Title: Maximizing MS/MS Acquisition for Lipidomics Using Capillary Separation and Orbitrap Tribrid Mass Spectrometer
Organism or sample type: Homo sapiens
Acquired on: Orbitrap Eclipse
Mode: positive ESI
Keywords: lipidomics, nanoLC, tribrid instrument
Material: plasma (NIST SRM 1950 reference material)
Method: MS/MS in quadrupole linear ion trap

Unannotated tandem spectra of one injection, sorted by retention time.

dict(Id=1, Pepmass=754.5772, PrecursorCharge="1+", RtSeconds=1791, peaks={184.0220: 100, 185.0880: 28, 186.1071: 11, 570.5400: 7, 86.0900: 4})

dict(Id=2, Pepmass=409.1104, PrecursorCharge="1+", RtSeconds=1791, peaks={229.0081: 100, 270.9850: 44, 71.0790: 22, 123.1190: 21, 111.0870: 19, 56.9100: 16, 391.3100: 16, 69.0810: 15, 83.0870: 14, 353.2541: 14, 271.2991: 12, 97.1170: 12, 215.1500: 11, 135.1040: 11, 124.9640: 11, 219.1381: 10, 203.2451: 10, 105.0921: 10})

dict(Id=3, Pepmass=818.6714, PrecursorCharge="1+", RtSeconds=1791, peaks={184.0710: 100, 638.6251: 41, 759.5540: 20, 282.2701: 16, 635.6661: 12, 818.6670: 12, 620.5920: 7, 86.0640: 5, 185.0760: 5, 656.6340: 5, 146.9690: 5, 613.5800: 3})

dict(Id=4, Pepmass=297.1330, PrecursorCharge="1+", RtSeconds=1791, peaks={226.9710: 100, 225.1060: 33, 91.0311: 19, 226.0110: 19, 72.9700: 18, 228.9740: 17, 56.9831: 16, 69.0540: 13, 83.0250: 12, 281.0370: 11, 282.8810: 11, 81.0770: 10, 54.9030: 10, 71.0640: 10, 93.0450: 9, 279.1861: 7, 97.0910: 7, 85.0430: 6})

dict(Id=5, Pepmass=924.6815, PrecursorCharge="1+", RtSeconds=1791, peaks={865.6830: 100, 741.6490: 71, 147.0060: 39, 86.0461: 26, 719.6951: 22, 81.0520: 11, 95.0070: 7, 83.0830: 6, 308.0121: 5, 742.1260: 5, 97.1180: 4, 123.0100: 4, 183.9330: 3})

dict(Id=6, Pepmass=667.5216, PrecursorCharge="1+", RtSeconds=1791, peaks={555.4770: 100, 611.5240: 86, 499.3120: 10, 543.5001: 6, 612.0071: 5, 71.0530: 4, 329.3290: 4, 83.0301: 4, 85.1040: 3})

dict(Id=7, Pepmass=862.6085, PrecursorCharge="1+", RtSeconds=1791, peaks={184.0730: 100, 803.5510: 36, 679.6080: 20, 264.1930: 8, 162.9390: 8, 146.9490: 5, 478.2680: 5, 803.9800: 5, 657.6890: 4})

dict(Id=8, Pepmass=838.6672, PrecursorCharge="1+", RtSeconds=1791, peaks={184.1741: 100, 185.0630: 15, 715.6541: 12, 86.0600: 4, 146.9460: 4})

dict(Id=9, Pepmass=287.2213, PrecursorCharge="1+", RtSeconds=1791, peaks={99.1221: 100, 68.9570: 65, 111.0530: 60, 269.0910: 46, 175.0260: 31, 161.0510: 29, 213.0060: 27, 54.9071: 25, 147.0290: 23, 171.0021: 23, 121.0300: 19, 109.1120: 19, 241.2600: 19, 97.0340: 19, 71.0260: 19, 56.9910: 17, 199.0670: 17, 270.8450: 17})

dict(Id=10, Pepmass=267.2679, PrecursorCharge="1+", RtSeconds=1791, peaks={56.9991: 100, 69.0190: 30, 109.0170: 30, 95.0710: 29, 123.1310: 25, 98.9980: 23, 151.1130: 21, 249.1951: 20, 71.0180: 19, 149.0720: 19, 81.0441: 17, 107.0500: 17, 83.0540: 16, 97.0231: 15, 137.0851: 13, 165.0880: 13, 85.0180: 13, 54.8990: 13})

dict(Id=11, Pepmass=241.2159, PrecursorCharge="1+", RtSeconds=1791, peaks={56.9880: 100, 223.1050: 96, 69.0370: 85, 97.0400: 49, 83.0531: 46, 109.0671: 44, 55.0060: 40, 185.1280: 32, 199.0451: 31, 93.0601: 31, 107.1291: 30, 113.9970: 29, 135.1240: 28, 125.0161: 28, 95.0790: 27, 213.1960: 26, 156.9510: 26, 104.9911: 25})

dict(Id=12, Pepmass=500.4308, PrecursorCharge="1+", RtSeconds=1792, peaks={74.0771: 100, 500.4351: 29, 203.2170: 14, 444.3840: 12, 58.9730: 6, 443.9841: 4})

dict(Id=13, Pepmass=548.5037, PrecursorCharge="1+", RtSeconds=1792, peaks={107.0051: 100, 149.0390: 83, 167.0140: 30, 420.3490: 24, 150.0220: 22, 265.1541: 22, 108.0451: 21, 184.0590: 20, 264.3220: 20, 163.0930: 18, 97.0940: 17, 219.2120: 12, 71.0971: 11, 168.0351: 10, 66.9941: 10, 123.1080: 10, 121.0640: 10, 83.1010: 10})

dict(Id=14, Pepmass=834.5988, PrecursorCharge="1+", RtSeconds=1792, peaks={184.1140: 100, 651.6610: 16, 775.5630: 9, 86.1011: 6, 146.9980: 3})

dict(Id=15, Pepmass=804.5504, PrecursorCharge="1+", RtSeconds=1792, peaks={621.5610: 100, 184.0611: 77, 745.5760: 32, 146.9451: 21, 185.0641: 15, 86.1010: 15, 599.5500: 11, 551.2820: 5, 495.3250: 5, 186.0491: 4, 607.4630: 4, 313.3180: 4})

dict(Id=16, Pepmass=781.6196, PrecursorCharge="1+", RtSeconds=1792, peaks={184.0590: 100, 598.5460: 98, 722.5820: 54, 146.9091: 35, 576.5330: 23, 86.1090: 20, 185.0540: 12, 597.5181: 10, 575.4530: 3, 721.6570: 3, 147.8590: 3})

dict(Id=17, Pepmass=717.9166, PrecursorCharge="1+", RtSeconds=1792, peaks={184.0280: 100, 513.0580: 22, 428.8390: 17, 607.9880: 14, 565.9790: 13, 523.8600: 12, 593.9640: 12, 443.8990: 12, 358.6590: 12, 581.1100: 11, 485.9740: 11, 470.6920: 11, 387.0491: 9, 516.7320: 9, 471.0460: 8, 184.9791: 8, 499.0091: 7, 517.8981: 6})

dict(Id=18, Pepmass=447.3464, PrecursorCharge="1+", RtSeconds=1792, peaks={149.0760: 100, 362.1070: 66, 360.9890: 37, 167.0721: 34, 149.9180: 31, 71.0660: 24, 90.9480: 19, 98.9700: 18, 73.0540: 18, 56.9120: 15, 150.9921: 14, 326.9640: 14, 100.0950: 13, 171.1150: 11, 228.1390: 9, 328.1530: 9, 169.0410: 8, 339.6960: 8})

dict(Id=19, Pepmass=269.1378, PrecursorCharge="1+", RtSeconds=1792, peaks={99.0311: 100, 57.0350: 59, 158.1270: 37, 71.0301: 27, 100.0800: 25, 84.0641: 13, 97.1220: 13, 252.2470: 12, 87.9640: 11, 83.0590: 10, 143.0071: 8, 57.9421: 8, 214.1380: 8, 128.0670: 8, 55.9450: 8, 161.9951: 7, 253.1541: 7, 150.1110: 7})

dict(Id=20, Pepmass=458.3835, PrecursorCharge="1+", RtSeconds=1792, peaks={127.0451: 100, 308.2450: 55, 199.1610: 46, 203.1110: 31, 181.0890: 27, 153.0971: 18, 139.1311: 14, 109.0321: 13, 315.3210: 13, 402.2520: 12, 133.1080: 12, 88.0511: 11, 373.0960: 9, 121.1320: 8, 441.3670: 8, 73.9200: 7, 201.9200: 6, 394.2650: 5})

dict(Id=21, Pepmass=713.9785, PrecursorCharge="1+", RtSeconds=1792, peaks={508.8720: 100, 382.7070: 72, 512.9250: 64, 466.7970: 54, 424.7310: 38, 576.9710: 38, 383.0960: 35, 604.0211: 33, 354.7950: 33, 541.0250: 32, 577.2971: 26, 481.7750: 25, 509.3890: 20, 397.8461: 20, 398.7990: 19, 508.4980: 19, 425.1021: 19, 562.9091: 18})

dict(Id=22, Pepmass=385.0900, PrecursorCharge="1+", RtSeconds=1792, peaks={225.0090: 100, 239.0280: 52, 221.1290: 44, 356.8330: 44, 299.0060: 26, 149.0421: 22, 227.0030: 20, 72.9761: 16, 166.9940: 15, 295.0960: 15, 91.1060: 14, 98.9930: 7, 313.0300: 5, 102.1360: 5, 281.0320: 4})

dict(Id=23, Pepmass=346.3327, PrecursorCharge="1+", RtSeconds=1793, peaks={289.0010: 100, 135.1430: 88, 121.0510: 76, 57.0101: 74, 149.0081: 69, 123.1191: 65, 95.1200: 56, 327.0710: 54, 81.0900: 49, 275.2050: 49, 82.9100: 45, 69.0421: 45, 137.0990: 44, 67.0901: 40, 233.9581: 40, 163.0370: 40, 303.1570: 38, 110.9181: 36})

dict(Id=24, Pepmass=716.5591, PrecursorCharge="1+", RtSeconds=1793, peaks={184.0400: 100, 575.4521: 66, 592.6170: 50, 146.9660: 35, 570.5231: 24, 606.9800: 13, 339.3031: 12, 575.7941: 12, 579.9610: 11, 469.8440: 9, 511.8690: 8, 603.6860: 7, 565.4820: 7, 427.2720: 7, 385.7580: 6, 510.9530: 6, 400.7811: 6, 442.3141: 6})

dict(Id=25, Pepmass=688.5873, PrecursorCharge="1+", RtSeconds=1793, peaks={339.3160: 100, 389.2531: 58, 688.5781: 52, 653.5521: 33, 133.0670: 19, 315.2891: 19, 81.0190: 17, 313.2361: 16, 217.1061: 13, 123.0950: 10, 82.9251: 10, 184.1061: 10, 90.8630: 9, 241.1341: 9, 135.0521: 8, 108.9620: 8, 119.0990: 7, 149.1501: 7})

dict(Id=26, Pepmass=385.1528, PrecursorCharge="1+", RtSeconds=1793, peaks={226.9751: 100, 225.0381: 60, 240.9700: 45, 223.1770: 44, 301.0180: 37, 239.0830: 31, 148.9771: 28, 91.0700: 22, 221.0860: 22, 166.9790: 22, 72.9491: 20, 229.0520: 20, 222.1440: 17, 299.0110: 16, 225.8320: 15, 226.2040: 14, 297.0000: 12, 298.0530: 10})

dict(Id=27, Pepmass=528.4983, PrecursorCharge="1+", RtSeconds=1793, peaks={102.0581: 100, 184.0340: 21, 104.1330: 13, 85.0570: 13, 86.0290: 7, 510.3191: 5, 283.1010: 3})

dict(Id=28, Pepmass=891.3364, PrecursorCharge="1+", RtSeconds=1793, peaks={184.0330: 100, 314.2980: 61, 185.1050: 17, 86.0310: 7, 313.9280: 7, 806.7990: 7, 104.1401: 6, 874.1440: 5, 874.5270: 5, 623.4780: 4, 747.5410: 4, 201.1670: 4, 593.3790: 3, 806.3640: 3, 146.9290: 3, 552.8921: 3})

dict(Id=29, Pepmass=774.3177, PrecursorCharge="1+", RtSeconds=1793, peaks={184.0341: 100, 185.0291: 25, 186.0560: 10, 593.5320: 8, 86.1150: 5, 717.5811: 5, 146.9700: 5, 571.5961: 4, 316.3470: 3, 315.2910: 3})

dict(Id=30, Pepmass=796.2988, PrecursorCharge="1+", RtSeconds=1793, peaks={184.0430: 100, 737.6321: 21, 86.0770: 7, 613.6740: 5, 591.6260: 5, 146.9570: 4, 185.0220: 3})

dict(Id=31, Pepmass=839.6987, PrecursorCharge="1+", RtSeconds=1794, peaks={184.0760: 100, 715.6771: 18, 185.0161: 14, 146.9010: 7, 86.0660: 5, 693.6570: 4})

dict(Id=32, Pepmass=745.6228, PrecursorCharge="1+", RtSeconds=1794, peaks={184.1140: 100, 184.9940: 12, 604.5690: 12, 621.5341: 9})

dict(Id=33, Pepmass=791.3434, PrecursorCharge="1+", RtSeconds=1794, peaks={184.0430: 100, 185.0200: 14, 652.5960: 4, 734.6620: 4, 610.5070: 3})

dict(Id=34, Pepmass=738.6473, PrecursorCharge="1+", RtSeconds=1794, peaks={184.0650: 100, 185.0941: 31, 599.6130: 15, 186.0521: 8, 86.1121: 4, 313.2180: 4, 681.4481: 4, 265.3331: 3, 617.6111: 3})

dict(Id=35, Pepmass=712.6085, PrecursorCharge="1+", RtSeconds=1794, peaks={453.3470: 100, 571.6040: 94, 537.4810: 58, 439.3441: 58, 95.1111: 25, 425.4070: 19, 81.0381: 14, 507.7411: 11, 570.7440: 11, 467.3570: 10, 71.0200: 10, 439.8271: 9, 424.0450: 9, 610.7031: 8, 480.7550: 8, 565.5911: 8, 653.5151: 6, 694.6620: 6})

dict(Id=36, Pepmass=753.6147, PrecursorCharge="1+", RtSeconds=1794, peaks={184.0441: 100, 185.0661: 28, 186.0621: 12, 570.6370: 7, 86.0971: 4})

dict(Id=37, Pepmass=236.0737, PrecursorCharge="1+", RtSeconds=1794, peaks={218.9850: 100, 141.0090: 65, 95.0810: 44, 57.0000: 36, 180.1000: 29, 104.0990: 18, 179.0840: 13, 57.9640: 11, 55.9570: 11, 76.9720: 7, 105.1020: 6, 135.0791: 5, 58.9360: 5, 106.9841: 4, 191.2140: 4, 171.2230: 4, 102.1050: 4, 218.2221: 4})

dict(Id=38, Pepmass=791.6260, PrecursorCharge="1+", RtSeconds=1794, peaks={184.0580: 100, 314.3030: 89, 185.0580: 29, 186.0821: 20, 774.3470: 16, 732.5200: 8, 492.3761: 5, 86.0600: 4})

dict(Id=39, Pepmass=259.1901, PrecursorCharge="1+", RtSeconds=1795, peaks={129.0981: 100, 111.0920: 98, 123.0061: 97, 57.0520: 80, 147.1171: 77, 101.0620: 60, 109.0850: 58, 175.1150: 57, 161.0410: 55, 54.9550: 48, 217.0370: 44, 159.1450: 44, 70.9391: 37, 106.9890: 37, 173.0381: 36, 203.1491: 33, 80.9960: 30, 213.1521: 30})

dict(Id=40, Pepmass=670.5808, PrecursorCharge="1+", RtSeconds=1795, peaks={366.4531: 100, 348.3430: 6, 551.5510: 5, 397.1761: 4, 614.5240: 3, 93.9210: 3})

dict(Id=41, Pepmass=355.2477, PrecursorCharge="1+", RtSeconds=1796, peaks={285.0740: 100, 91.0891: 62, 73.0210: 55, 56.9621: 20, 249.1591: 17, 268.9970: 16, 267.0710: 10, 165.0520: 7, 231.1980: 5, 71.0261: 5, 149.0330: 5, 123.1410: 5, 193.0190: 4, 221.2290: 4, 277.2000: 4, 95.0881: 4, 109.0520: 3, 68.9321: 3})

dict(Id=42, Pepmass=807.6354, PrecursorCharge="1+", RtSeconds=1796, peaks={184.0950: 100, 624.6071: 28, 748.6251: 15, 185.0211: 15, 86.0441: 7, 146.9630: 5})

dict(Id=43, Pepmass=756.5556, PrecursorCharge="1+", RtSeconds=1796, peaks={184.0441: 100, 185.0410: 28, 186.0231: 12, 570.5441: 8, 86.0510: 4})

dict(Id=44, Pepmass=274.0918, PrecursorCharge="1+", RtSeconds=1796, peaks={121.0840: 100, 167.1271: 52, 196.9920: 48, 256.0340: 35, 95.0401: 31, 56.9860: 24, 141.9110: 23, 81.0210: 22, 145.0050: 22, 135.9981: 20, 190.1280: 20, 147.1511: 18, 85.0460: 17, 124.0100: 17, 184.8820: 17, 59.9380: 17, 171.9950: 17, 134.0011: 17})

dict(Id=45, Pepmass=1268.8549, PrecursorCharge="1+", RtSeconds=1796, peaks={265.1070: 100, 634.2800: 44, 635.7180: 40, 266.1021: 35, 615.6250: 29, 275.1620: 28, 906.5751: 27, 273.9260: 25, 275.9680: 24, 721.4761: 24, 614.6130: 23, 429.8570: 20, 693.2440: 19, 184.0050: 18, 633.4180: 18, 291.8490: 18, 623.0040: 18, 167.1571: 16})

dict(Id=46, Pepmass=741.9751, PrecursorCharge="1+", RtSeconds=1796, peaks={184.0750: 100, 723.7940: 41, 536.8730: 31, 618.6721: 25, 184.9580: 22, 510.0951: 22, 494.9560: 20, 705.6400: 18, 677.8120: 17, 467.9370: 16, 397.7671: 15, 425.8590: 14, 381.2691: 12, 399.4890: 12, 425.0551: 12, 109.0580: 12, 413.7440: 10, 695.8760: 10})

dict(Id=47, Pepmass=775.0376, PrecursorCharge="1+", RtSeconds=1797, peaks={184.0511: 100, 315.3630: 71, 314.3150: 36, 185.0291: 5, 86.0621: 5})

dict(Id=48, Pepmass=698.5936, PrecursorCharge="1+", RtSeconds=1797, peaks={425.3850: 100, 239.0780: 74, 551.5780: 71, 225.0401: 56, 221.0460: 46, 295.1170: 34, 149.0340: 28, 298.9791: 24, 369.0831: 19, 95.1030: 16, 67.0390: 14, 166.9640: 12, 299.2900: 10, 453.2970: 10, 411.4241: 9, 226.9801: 9, 639.5350: 8, 515.3950: 8})

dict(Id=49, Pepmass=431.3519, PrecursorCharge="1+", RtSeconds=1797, peaks={166.9820: 100, 360.9930: 45, 165.1040: 44, 73.0220: 26, 57.0281: 20, 207.1280: 16, 85.0510: 15, 95.1100: 14, 221.2240: 14, 150.9390: 13, 149.1420: 13, 217.2770: 12, 90.9440: 12, 344.9830: 12, 403.3490: 12, 123.0370: 12, 205.0900: 10, 375.0770: 10})

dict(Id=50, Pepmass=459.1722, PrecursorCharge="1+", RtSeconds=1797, peaks={159.0250: 100, 383.3571: 83, 225.0300: 57, 239.0670: 53, 300.1230: 50, 222.1100: 47, 226.0350: 46, 240.1150: 44, 148.9680: 43, 167.0000: 42, 221.1240: 30, 299.0811: 29, 168.1001: 22, 90.9850: 21, 296.0540: 18, 370.0340: 15, 72.9610: 13, 216.1160: 13})

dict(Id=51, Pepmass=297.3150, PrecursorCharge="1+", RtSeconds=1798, peaks={226.9881: 100, 225.0810: 41, 54.9660: 35, 73.0500: 27, 56.9280: 24, 91.0490: 20, 81.0820: 20, 229.0280: 17, 283.0010: 16, 95.0250: 15, 69.0470: 14, 226.0400: 14, 281.1021: 11, 121.0550: 9, 93.0110: 8, 109.1211: 8, 97.0871: 8, 99.0300: 7})

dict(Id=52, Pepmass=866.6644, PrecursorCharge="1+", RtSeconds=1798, peaks={184.0791: 100, 185.0291: 23, 783.5981: 8, 86.0571: 8, 186.1221: 7, 600.3630: 6, 685.5591: 6, 146.8781: 3, 808.6910: 3, 724.5211: 3, 385.2251: 3})

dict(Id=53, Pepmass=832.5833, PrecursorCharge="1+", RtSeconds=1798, peaks={649.5411: 100, 184.0551: 66, 773.6060: 35, 146.9590: 20, 86.0900: 14, 627.5040: 10, 341.3520: 6, 650.1120: 5})

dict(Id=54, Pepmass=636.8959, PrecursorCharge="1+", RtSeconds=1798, peaks={339.3450: 100, 337.2950: 86, 601.5701: 84, 512.9930: 42, 400.7061: 36, 470.6720: 24, 484.7840: 23, 428.6960: 22, 581.3691: 17, 384.9050: 16, 443.7831: 16, 538.7850: 14, 554.9700: 13, 511.8491: 13, 498.7430: 12, 442.8140: 12, 95.0750: 11, 485.1590: 11})

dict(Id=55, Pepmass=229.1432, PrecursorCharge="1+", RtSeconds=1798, peaks={100.0591: 100, 69.0411: 24, 114.1080: 19, 54.9650: 15, 114.9500: 14, 88.0930: 10, 56.9290: 9, 108.0001: 8, 83.0171: 8, 73.0150: 7, 151.0001: 6, 105.0141: 6, 95.0951: 6, 109.0731: 6, 81.0101: 5, 123.0210: 4, 159.1450: 4, 211.1410: 4})

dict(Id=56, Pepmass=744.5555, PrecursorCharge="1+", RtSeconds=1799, peaks={184.0370: 100, 604.6030: 17, 621.5170: 14, 185.1210: 13, 622.8610: 4})

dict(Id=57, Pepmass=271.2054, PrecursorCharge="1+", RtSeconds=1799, peaks={142.0320: 100, 130.0641: 67, 56.9530: 63, 99.0770: 54, 228.9961: 50, 68.9950: 49, 147.0530: 48, 95.1151: 48, 253.0700: 45, 87.9810: 43, 201.0530: 40, 70.9950: 39, 108.9810: 32, 85.0940: 31, 123.1170: 30, 159.1570: 28, 100.9710: 27, 155.0530: 27})

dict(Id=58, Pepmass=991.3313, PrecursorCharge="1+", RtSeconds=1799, peaks={314.3350: 100, 315.1850: 39, 975.5121: 16, 316.0680: 9, 810.4820: 7, 184.0981: 6, 584.7350: 6, 805.2861: 6, 598.4560: 6, 467.7941: 5, 97.0510: 5, 863.7400: 5, 507.8420: 5, 975.2111: 5, 774.3650: 5, 638.6700: 5, 438.1841: 5, 397.8620: 4})

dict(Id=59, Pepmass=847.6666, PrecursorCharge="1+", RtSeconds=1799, peaks={788.6340: 100, 664.5960: 78, 184.1071: 51, 86.1230: 17, 147.0240: 15, 642.7300: 12, 570.6720: 8, 787.5840: 7, 185.0940: 5, 71.0540: 5, 663.6810: 3})

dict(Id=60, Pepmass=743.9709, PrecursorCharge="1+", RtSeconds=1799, peaks={539.0270: 100, 620.9080: 86, 511.7780: 81, 184.0710: 66, 454.7831: 58, 412.8260: 53, 496.8470: 50, 469.6710: 38, 578.8420: 23, 525.9570: 22, 470.0950: 15, 483.8260: 13, 185.1210: 13, 384.8150: 12, 701.8500: 12, 428.7810: 11, 428.0570: 10, 399.9431: 10})
